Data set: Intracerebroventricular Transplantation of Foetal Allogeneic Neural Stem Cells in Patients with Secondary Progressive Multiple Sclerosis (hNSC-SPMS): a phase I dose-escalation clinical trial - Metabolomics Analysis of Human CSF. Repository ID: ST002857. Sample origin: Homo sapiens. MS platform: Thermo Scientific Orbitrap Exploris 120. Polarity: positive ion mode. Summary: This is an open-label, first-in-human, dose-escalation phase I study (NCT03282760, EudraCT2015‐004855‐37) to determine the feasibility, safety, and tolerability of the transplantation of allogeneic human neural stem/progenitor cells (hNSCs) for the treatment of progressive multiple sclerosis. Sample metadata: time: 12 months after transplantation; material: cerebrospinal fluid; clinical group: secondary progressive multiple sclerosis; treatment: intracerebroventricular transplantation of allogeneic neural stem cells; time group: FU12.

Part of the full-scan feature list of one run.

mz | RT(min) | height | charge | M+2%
263.056 | 0.64 | 9.2e4 | - | -
780.807 | 0.64 | 8.0e4 | - | -
952.819 | 0.65 | 7.8e5 | 1 | 14
963.816 | 0.65 | 7.0e5 | 1 | -
623.879 | 0.65 | 6.4e5 | 2 | -
760.355 | 0.65 | 6.4e5 | 2 | -
726.362 | 0.65 | 5.7e5 | 2 | -
828.343 | 0.65 | 5.6e5 | 2 | -
794.349 | 0.65 | 5.6e5 | 2 | -
304.894 | 0.65 | 4.6e5 | - | -
658.374 | 0.65 | 4.5e5 | - | -
288.922 | 0.65 | 4.4e5 | - | -
733.848 | 0.65 | 4.2e5 | - | -
862.337 | 0.65 | 4.2e5 | 2 | -
896.330 | 0.65 | 3.9e5 | 2 | -
801.835 | 0.65 | 3.8e5 | - | -
699.855 | 0.65 | 3.4e5 | - | -
964.317 | 0.65 | 3.3e5 | 2 | -
608.869 | 0.65 | 3.0e5 | - | -
764.832 | 0.65 | 2.5e5 | - | -
628.859 | 0.65 | 2.5e5 | - | -
372.882 | 0.65 | 2.2e5 | - | -
319.224 | 0.65 | 2.0e5 | - | -
631.867 | 0.65 | 1.9e5 | - | -
610.915 | 0.65 | 1.9e5 | - | -
463.027 | 0.65 | 1.8e5 | - | -
195.099 | 0.65 | 1.6e5 | - | -
576.844 | 0.65 | 1.5e5 | - | -
395.039 | 0.65 | 1.5e5 | - | -
305.245 | 0.65 | 1.3e5 | - | -
718.920 | 0.65 | 1.3e5 | - | -
223.130 | 0.65 | 1.0e5 | - | -
223.094 | 0.65 | 9.3e4 | - | -
814.878 | 0.65 | 8.6e4 | - | -
929.823 | 0.65 | 8.2e5 | 1 | -
293.209 | 0.65 | 7.5e5 | 1 | -
907.327 | 0.65 | 6.9e5 | 2 | -
650.851 | 0.65 | 6.2e5 | - | -
880.819 | 0.65 | 5.5e5 | - | -
941.322 | 0.65 | 5.1e5 | - | -
767.841 | 0.65 | 5.0e5 | - | -
692.368 | 0.65 | 4.8e5 | 2 | -
914.813 | 0.65 | 4.5e5 | - | -
161.128 | 0.65 | 4.4e5 | - | -
321.240 | 0.65 | 4.2e5 | - | -
948.807 | 0.65 | 4.2e5 | - | -
869.823 | 0.65 | 3.7e5 | - | -
474.940 | 0.65 | 3.7e5 | - | -
146.165 | 0.65 | 3.6e5 | - | -
327.052 | 0.65 | 3.4e5 | - | -
381.298 | 0.65 | 3.4e5 | - | -
406.953 | 0.65 | 3.1e5 | - | -
937.809 | 0.65 | 2.8e5 | - | -
560.871 | 0.65 | 2.7e5 | - | -
711.353 | 0.65 | 2.7e5 | - | -
291.193 | 0.65 | 2.6e5 | - | -
835.829 | 0.65 | 2.5e5 | - | -
356.910 | 0.65 | 2.5e5 | - | -
531.014 | 0.65 | 2.4e5 | - | -
696.845 | 0.65 | 2.2e5 | - | -
259.064 | 0.65 | 2.1e5 | - | -
847.327 | 0.65 | 2.1e5 | - | -
758.871 | 0.65 | 2.0e5 | - | -
779.340 | 0.65 | 1.9e5 | 2 | -
160.968 | 0.65 | 1.8e5 | - | -
734.349 | 0.65 | 1.7e5 | - | -
746.890 | 0.65 | 1.6e5 | - | -
802.336 | 0.65 | 1.6e5 | - | -
795.350 | 0.65 | 1.6e5 | - | -
193.131 | 0.65 | 1.5e5 | - | -
338.965 | 0.65 | 1.4e5 | - | -
741.835 | 0.65 | 1.4e5 | - | -
840.342 | 0.65 | 1.3e5 | - | -
167.068 | 0.65 | 1.2e5 | - | -
106.027 | 0.65 | 1.1e5 | - | -
177.061 | 0.65 | 1.1e5 | - | -
152.947 | 0.65 | 1.1e5 | - | -
265.177 | 0.65 | 1.0e5 | - | -
292.198 | 0.65 | 9.3e4 | - | -
310.913 | 0.66 | 7.4e5 | - | -
191.077 | 0.66 | 5.7e5 | - | -
365.193 | 0.66 | 5.4e5 | 1 | -
174.938 | 0.66 | 4.5e5 | - | -
220.934 | 0.66 | 3.9e5 | - | -
411.094 | 0.66 | 3.8e5 | - | -
185.042 | 0.66 | 3.3e5 | - | -
169.095 | 0.66 | 3.2e5 | - | -
707.169 | 0.66 | 2.9e5 | 1 | 49
244.924 | 0.66 | 2.9e5 | - | -
106.951 | 0.66 | 2.8e5 | - | -
240.967 | 0.66 | 2.3e5 | - | -
120.987 | 0.66 | 2.0e5 | - | -
383.204 | 0.66 | 1.7e5 | - | -
181.047 | 0.66 | 1.4e5 | - | -
493.202 | 0.66 | 1.3e5 | - | -
467.102 | 0.66 | 1.2e5 | - | -
286.907 | 0.66 | 8.0e5 | - | -
183.110 | 0.66 | 2.4e5 | - | -
200.041 | 0.66 | 2.0e5 | - | -
178.059 | 0.66 | 2.0e5 | - | -
287.070 | 0.66 | 2.0e5 | - | -
181.083 | 0.66 | 1.7e5 | - | -
376.942 | 0.66 | 9.8e4 | - | -
234.894 | 0.66 | 7.2e5 | - | -
150.932 | 0.66 | 4.8e5 | - | -
441.189 | 0.66 | 3.4e5 | - | -
277.214 | 0.66 | 1.4e5 | - | -
122.058 | 0.66 | 1.2e5 | - | -
649.125 | 0.66 | 1.1e5 | - | -
501.087 | 0.66 | 1.0e5 | - | -
280.092 | 0.67 | 7.5e5 | - | -
166.047 | 0.67 | 1.7e5 | - | -
890.541 | 0.67 | 1.3e5 | - | -
575.106 | 0.67 | 1.3e5 | - | -
98.919 | 0.67 | 7.5e5 | - | -
224.865 | 0.67 | 6.9e5 | - | -
340.782 | 0.67 | 5.9e5 | - | -
328.802 | 0.67 | 4.9e5 | - | -
374.945 | 0.67 | 1.7e5 | - | -
432.904 | 0.67 | 1.4e5 | - | -
209.115 | 0.67 | 9.9e4 | - | -
436.688 | 0.68 | 8.2e5 | - | -
494.647 | 0.68 | 8.2e5 | - | -
552.605 | 0.68 | 8.0e5 | - | -
610.564 | 0.68 | 8.0e5 | - | -
330.753 | 0.68 | 7.2e5 | - | -
424.872 | 0.68 | 6.8e5 | - | -
270.798 | 0.68 | 6.8e5 | - | -
225.034 | 0.68 | 6.4e5 | - | -
506.626 | 0.68 | 5.9e5 | - | -
544.617 | 0.68 | 5.8e5 | - | -
662.532 | 0.68 | 5.6e5 | - | -
386.715 | 0.68 | 5.4e5 | - | -
422.875 | 0.68 | 5.4e5 | - | -
316.986 | 0.68 | 5.3e5 | - | -
378.729 | 0.68 | 5.2e5 | - | -
504.629 | 0.68 | 5.1e5 | - | -
274.792 | 0.68 | 4.9e5 | - | -
332.750 | 0.68 | 4.6e5 | - | -
508.623 | 0.68 | 4.5e5 | - | -
450.665 | 0.68 | 4.3e5 | - | -
480.834 | 0.68 | 4.0e5 | - | -
622.544 | 0.68 | 4.0e5 | - | -
142.901 | 0.68 | 3.4e5 | - | -
214.836 | 0.68 | 3.4e5 | - | -
504.872 | 0.68 | 3.4e5 | - | -
444.674 | 0.68 | 3.3e5 | - | -
212.839 | 0.68 | 3.1e5 | - | -
368.910 | 0.68 | 3.0e5 | - | -
538.792 | 0.68 | 2.9e5 | - | -
259.028 | 0.68 | 2.6e5 | - | -
554.602 | 0.68 | 2.5e5 | - | -
320.770 | 0.68 | 2.3e5 | - | -
602.742 | 0.68 | 2.3e5 | - | -
496.644 | 0.68 | 2.1e5 | - | -
660.701 | 0.68 | 1.9e5 | - | -
169.986 | 0.68 | 1.1e5 | - | -
786.437 | 0.68 | 7.5e5 | - | -
786.633 | 0.68 | 7.0e5 | - | -
778.449 | 0.68 | 6.8e5 | - | -
156.077 | 0.68 | 6.7e5 | - | -
672.713 | 0.68 | 6.5e5 | - | -
308.955 | 0.68 | 6.4e5 | - | -
482.830 | 0.68 | 6.2e5 | - | -
844.592 | 0.68 | 5.8e5 | - | -
260.197 | 0.68 | 5.6e5 | - | -
728.675 | 0.68 | 5.4e5 | - | -
842.594 | 0.68 | 5.1e5 | - | -
484.828 | 0.68 | 4.7e5 | - | -
250.996 | 0.68 | 4.4e5 | - | -
328.756 | 0.68 | 4.3e5 | - | -
540.789 | 0.68 | 4.2e5 | - | -
185.032 | 0.68 | 4.2e5 | - | -
798.417 | 0.68 | 3.9e5 | - | -
730.671 | 0.68 | 3.8e5 | - | -
542.786 | 0.68 | 3.7e5 | - | -
608.763 | 0.68 | 3.5e5 | - | -
784.636 | 0.68 | 3.5e5 | - | -
600.745 | 0.68 | 3.3e5 | - | -
426.869 | 0.68 | 3.2e5 | - | -
189.135 | 0.68 | 3.2e5 | - | -
666.722 | 0.68 | 3.2e5 | - | -
598.748 | 0.68 | 3.1e5 | - | -
658.705 | 0.68 | 3.0e5 | - | -
510.817 | 0.68 | 2.7e5 | - | -
502.875 | 0.68 | 2.6e5 | - | -
674.710 | 0.68 | 2.6e5 | - | -
716.665 | 0.68 | 2.5e5 | - | -
328.999 | 0.68 | 2.4e5 | - | -
512.814 | 0.68 | 2.0e5 | - | -
544.784 | 0.68 | 1.7e5 | - | -
170.970 | 0.68 | 1.5e5 | - | -
552.802 | 0.69 | 8.1e5 | - | -
164.029 | 0.69 | 8.0e5 | - | -
498.837 | 0.69 | 6.4e5 | - | -
554.798 | 0.69 | 6.4e5 | - | -
145.049 | 0.69 | 5.8e5 | - | -
140.068 | 0.69 | 5.6e5 | - | -
263.074 | 0.69 | 5.5e5 | - | -
90.055 | 0.69 | 5.1e5 | - | -
614.754 | 0.69 | 4.1e5 | - | -
550.805 | 0.69 | 4.0e5 | - | -
436.884 | 0.69 | 3.2e5 | - | -
102.055 | 0.69 | 3.0e5 | - | -
556.795 | 0.69 | 2.9e5 | - | -
263.027 | 0.69 | 1.2e5 | - | -
261.011 | 0.69 | 8.0e5 | - | -
231.145 | 0.69 | 7.4e5 | - | -
499.033 | 0.69 | 6.1e5 | - | -
127.039 | 0.69 | 4.3e5 | - | -
616.948 | 0.69 | 3.3e5 | - | -
211.019 | 0.69 | 3.3e5 | - | -
501.030 | 0.69 | 3.2e5 | - | -
129.066 | 0.69 | 3.0e5 | - | -
255.097 | 0.69 | 2.9e5 | - | -
103.039 | 0.69 | 2.8e5 | - | -
276.119 | 0.69 | 2.7e5 | - | -
614.951 | 0.69 | 2.5e5 | - | -
429.062 | 0.69 | 2.4e5 | - | -
87.080 | 0.69 | 2.4e5 | - | -
263.008 | 0.69 | 2.2e5 | - | -
618.944 | 0.69 | 1.6e5 | - | -
117.055 | 0.69 | 1.6e5 | - | -
99.044 | 0.69 | 1.6e5 | - | -
101.096 | 0.69 | 1.5e5 | - | -
163.060 | 0.69 | 1.5e5 | - | -
790.824 | 0.69 | 1.5e5 | - | -
249.156 | 0.70 | 8.0e5 | - | -
332.095 | 0.70 | 6.8e5 | - | -
238.967 | 0.70 | 5.5e5 | - | -
310.113 | 0.70 | 5.3e5 | - | -
354.077 | 0.70 | 4.0e5 | - | -
184.095 | 0.70 | 3.1e5 | - | -
245.136 | 0.70 | 2.8e5 | - | -
133.074 | 0.70 | 2.5e5 | - | -
233.063 | 0.70 | 2.0e5 | - | -
412.036 | 0.70 | 1.7e5 | - | -
335.095 | 0.70 | 1.5e5 | - | -
131.118 | 0.70 | 3.1e5 | - | -
170.033 | 0.70 | 2.3e5 | - | -
129.055 | 0.70 | 1.9e5 | - | -
235.079 | 0.70 | 1.8e5 | - | -
246.108 | 0.70 | 1.1e5 | - | -
505.153 | 0.70 | 7.5e4 | - | -
244.079 | 0.71 | 5.5e5 | - | -
187.058 | 0.71 | 4.9e5 | - | -
176.128 | 0.71 | 3.3e5 | - | -
186.076 | 0.71 | 1.0e5 | - | -
159.064 | 0.71 | 8.3e4 | - | -
305.098 | 0.71 | 8.0e5 | - | -
303.074 | 0.71 | 7.4e5 | - | -
146.980 | 0.71 | 7.2e5 | - | -
302.073 | 0.71 | 7.1e5 | - | -
245.077 | 0.71 | 6.7e5 | - | -
276.144 | 0.71 | 6.6e5 | - | -
232.154 | 0.71 | 6.3e5 | - | -
148.060 | 0.71 | 5.9e5 | - | -
256.093 | 0.71 | 5.4e5 | - | -
606.141 | 0.71 | 5.2e5 | - | -
274.092 | 0.71 | 5.0e5 | - | -
153.041 | 0.71 | 4.7e5 | - | -
173.042 | 0.71 | 4.4e5 | - | -
157.097 | 0.71 | 4.3e5 | - | -
604.139 | 0.71 | 4.0e5 | - | -
608.144 | 0.71 | 3.8e5 | - | -
287.980 | 0.71 | 3.8e5 | - | -
171.113 | 0.71 | 3.7e5 | - | -
605.141 | 0.71 | 3.5e5 | - | -
217.155 | 0.71 | 3.3e5 | - | -
257.074 | 0.71 | 3.3e5 | - | -
291.070 | 0.71 | 3.2e5 | - | -
268.104 | 0.71 | 3.2e5 | - | -
229.118 | 0.71 | 3.2e5 | - | -
247.129 | 0.71 | 3.0e5 | - | -
224.128 | 0.71 | 2.9e5 | - | -
247.092 | 0.71 | 2.9e5 | - | -
158.118 | 0.71 | 2.9e5 | - | -
261.144 | 0.71 | 2.8e5 | - | -
233.113 | 0.71 | 2.6e5 | - | -
349.061 | 0.71 | 2.1e5 | - | -
188.128 | 0.71 | 2.1e5 | - | -
186.112 | 0.71 | 2.0e5 | - | -
102.128 | 0.71 | 1.9e5 | - | -
153.066 | 0.71 | 1.9e5 | - | -
189.073 | 0.71 | 1.8e5 | - | -
152.047 | 0.71 | 1.7e5 | - | -
432.047 | 0.71 | 1.7e5 | - | -
172.133 | 0.71 | 1.7e5 | - | -
113.035 | 0.71 | 1.5e5 | - | -
163.123 | 0.71 | 1.4e5 | - | -
180.102 | 0.71 | 1.2e5 | - | -
108.081 | 0.71 | 1.2e5 | - | -
273.048 | 0.71 | 1.1e5 | - | -
174.112 | 0.71 | 1.1e5 | - | -
133.050 | 0.71 | 1.0e5 | - | -
143.081 | 0.71 | 1.0e5 | - | -
177.102 | 0.71 | 9.1e4 | - | -
263.016 | 0.71 | 8.8e4 | - | -
170.117 | 0.71 | 6.9e4 | - | -
338.919 | 0.71 | 5.9e4 | - | -
156.102 | 0.71 | 5.9e4 | - | -
141.959 | 0.71 | 3.8e5 | - | -
250.038 | 0.71 | 3.6e5 | - | -
94.065 | 0.71 | 2.5e5 | - | -
193.097 | 0.71 | 2.1e5 | - | -
96.045 | 0.71 | 2.0e5 | - | -
115.050 | 0.71 | 1.9e5 | - | -
242.982 | 0.71 | 1.8e5 | - | -
146.081 | 0.71 | 1.8e5 | - | -
99.014 | 0.71 | 1.8e5 | - | -
173.078 | 0.71 | 1.6e5 | - | -
175.002 | 0.71 | 1.5e5 | - | -
158.081 | 0.71 | 1.2e5 | - | -
143.034 | 0.71 | 1.1e5 | - | -
168.064 | 0.71 | 1.1e5 | - | -
159.113 | 0.71 | 9.9e4 | - | -
270.966 | 0.71 | 9.6e4 | - | -
76.039 | 0.71 | 9.5e4 | - | -
152.071 | 0.71 | 8.5e4 | - | -
199.180 | 0.71 | 7.8e4 | - | -
139.050 | 0.71 | 7.7e4 | - | -
293.208 | 0.71 | 7.5e4 | - | -
100.040 | 0.71 | 5.7e4 | - | -
135.003 | 0.72 | 6.0e5 | - | -
84.044 | 0.72 | 5.8e5 | - | -
132.987 | 0.72 | 4.2e5 | - | -
269.211 | 0.72 | 3.3e5 | - | -
182.985 | 0.72 | 3.1e5 | - | -
217.104 | 0.72 | 2.7e5 | - | -
426.218 | 0.72 | 2.5e5 | - | -
261.131 | 0.72 | 2.2e5 | - | -
171.149 | 0.72 | 2.1e5 | - | -
128.071 | 0.72 | 1.4e5 | - | -
520.139 | 0.72 | 1.3e5 | - | -
191.962 | 0.72 | 1.3e5 | - | -
667.177 | 0.72 | 1.2e5 | - | -
239.149 | 0.72 | 1.1e5 | - | -
172.977 | 0.72 | 1.1e5 | - | -
174.128 | 0.72 | 9.0e4 | - | -
235.206 | 0.72 | 7.7e4 | - | -
193.959 | 0.72 | 6.4e4 | - | -
560.132 | 0.72 | 6.1e4 | - | -
329.160 | 0.72 | 7.4e5 | - | -
445.120 | 0.72 | 5.9e5 | - | -
82.945 | 0.72 | 4.8e5 | - | -
361.222 | 0.72 | 3.6e5 | - | -
299.258 | 0.72 | 3.1e5 | - | -
265.998 | 0.72 | 1.1e5 | - | -
155.070 | 0.72 | 7.4e4 | - | -
187.096 | 0.72 | 7.1e4 | - | -
441.189 | 0.72 | 6.8e4 | - | -
143.070 | 0.72 | 6.3e4 | - | -
322.964 | 0.72 | 5.5e4 | - | -
340.285 | 0.72 | 4.8e4 | - | -
258.818 | 0.73 | 1.6e5 | - | -
494.843 | 0.73 | 1.4e5 | - | -
372.738 | 0.73 | 9.1e4 | - | -
492.846 | 0.73 | 8.4e4 | - | -
496.840 | 0.73 | 7.9e4 | - | -
220.118 | 0.73 | 7.7e4 | - | -
200.859 | 0.73 | 7.5e4 | - | -
380.923 | 0.73 | 6.5e4 | - | -
432.694 | 0.73 | 5.5e4 | - | -
477.146 | 0.73 | 2.7e5 | 1 | -
285.242 | 0.73 | 1.6e5 | - | -
314.779 | 0.73 | 1.3e5 | - | -
188.071 | 0.73 | 1.3e5 | - | -
374.735 | 0.73 | 7.4e4 | - | -
312.782 | 0.73 | 6.5e4 | - | -
170.970 | 0.73 | 5.4e4 | - | -
430.697 | 0.73 | 5.3e4 | - | -
593.158 | 0.74 | 1.7e5 | - | -
205.097 | 0.74 | 1.3e5 | - | -
656.227 | 0.74 | 6.2e4 | 1 | -
582.208 | 0.75 | 9.8e4 | 1 | 34
185.128 | 0.75 | 9.4e4 | - | -
316.776 | 0.75 | 8.1e4 | - | -
476.322 | 0.75 | 1.9e5 | 1 | -
382.693 | 0.75 | 9.0e4 | - | -
384.690 | 0.75 | 6.7e4 | - | -
322.738 | 0.77 | 9.4e4 | - | -
147.003 | 0.77 | 8.2e4 | - | -
125.071 | 0.77 | 6.6e4 | - | -
204.961 | 0.77 | 4.9e4 | - | -
326.732 | 0.78 | 1.0e5 | - | -
99.512 | 0.78 | 3.0e5 | - | -
206.820 | 0.78 | 1.2e5 | - | -
110.522 | 0.78 | 1.1e5 | - | -
236.998 | 0.79 | 5.4e5 | 1 | -
258.980 | 0.79 | 1.9e5 | - | -
208.818 | 0.79 | 1.4e5 | - | -
266.776 | 0.79 | 1.1e5 | - | -
264.779 | 0.79 | 9.0e4 | - | -
210.815 | 0.79 | 4.8e4 | - | -
213.983 | 0.79 | 8.9e4 | - | -
316.939 | 0.79 | 8.3e4 | - | -
191.885 | 0.79 | 6.9e4 | - | -
268.773 | 0.79 | 5.7e4 | - | -
324.735 | 0.80 | 1.3e5 | - | -
189.972 | 0.80 | 5.6e4 | - | -
